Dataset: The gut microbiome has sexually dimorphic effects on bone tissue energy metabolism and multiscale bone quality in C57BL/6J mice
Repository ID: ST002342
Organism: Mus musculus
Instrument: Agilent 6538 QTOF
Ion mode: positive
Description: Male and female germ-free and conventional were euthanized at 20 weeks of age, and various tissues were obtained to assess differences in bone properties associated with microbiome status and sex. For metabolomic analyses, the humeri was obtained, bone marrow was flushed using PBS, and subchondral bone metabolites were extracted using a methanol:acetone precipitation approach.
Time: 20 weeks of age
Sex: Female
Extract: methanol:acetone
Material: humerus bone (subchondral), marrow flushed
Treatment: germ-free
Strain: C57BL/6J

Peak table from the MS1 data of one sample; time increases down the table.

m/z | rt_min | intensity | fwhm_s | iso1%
138.949 | 21.17 | 1.0e3 | 14 | -
257.242 | 21.19 | 4.6e3 | 369 | -
277.210 | 21.19 | 1.5e3 | 15 | -
156.957 | 21.19 | 1.2e3 | 35 | -
305.239 | 21.21 | 1.7e3 | 42 | -
301.134 | 21.23 | 2.0e3 | 60 | -
214.910 | 21.23 | 1.9e3 | 8 | -
137.106 | 21.23 | 1.5e3 | 10 | -
149.905 | 21.23 | 1.3e3 | 7 | -
193.972 | 21.23 | 9.9e2 | 25 | -
245.106 | 21.26 | 1.2e3 | 12 | -
425.210 | 21.28 | 1.6e3 | 48 | -
294.896 | 21.28 | 1.4e3 | 16 | -
233.109 | 21.28 | 8.3e2 | 10 | -
126.062 | 21.30 | 1.6e3 | 54 | -
201.883 | 21.30 | 1.2e3 | 14 | -
111.965 | 21.30 | 9.7e2 | 10 | -
120.968 | 21.33 | 2.6e3 | 14 | -
109.099 | 21.33 | 2.2e3 | 29 | -
114.955 | 21.33 | 1.8e3 | 20 | -
295.188 | 21.33 | 1.2e3 | 22 | -
285.276 | 21.35 | 3.2e3 | 46 | -
239.234 | 21.35 | 1.2e3 | 22 | -
113.939 | 21.35 | 1.0e3 | 15 | -
413.261 | 21.37 | 3.1e3 | 75 | -
130.982 | 21.37 | 1.8e3 | 19 | -
212.140 | 21.37 | 1.1e3 | 15 | -
258.247 | 21.37 | 9.5e2 | 15 | -
214.915 | 21.39 | 1.8e3 | 18 | -
100.074 | 21.39 | 1.5e3 | 46 | -
353.263 | 21.42 | 3.0e3 | 133 | -
248.893 | 21.42 | 1.2e3 | 18 | -
128.065 | 21.42 | 1.2e3 | 12 | -
231.900 | 21.42 | 1.0e3 | 12 | -
126.961 | 21.44 | 1.4e3 | 18 | -
266.170 | 21.44 | 1.1e3 | 20 | -
146.077 | 21.48 | 1.9e3 | 41 | -
156.887 | 21.48 | 1.6e3 | 19 | -
288.918 | 21.48 | 1.1e3 | 27 | -
441.287 | 21.51 | 1.1e3 | 15 | -
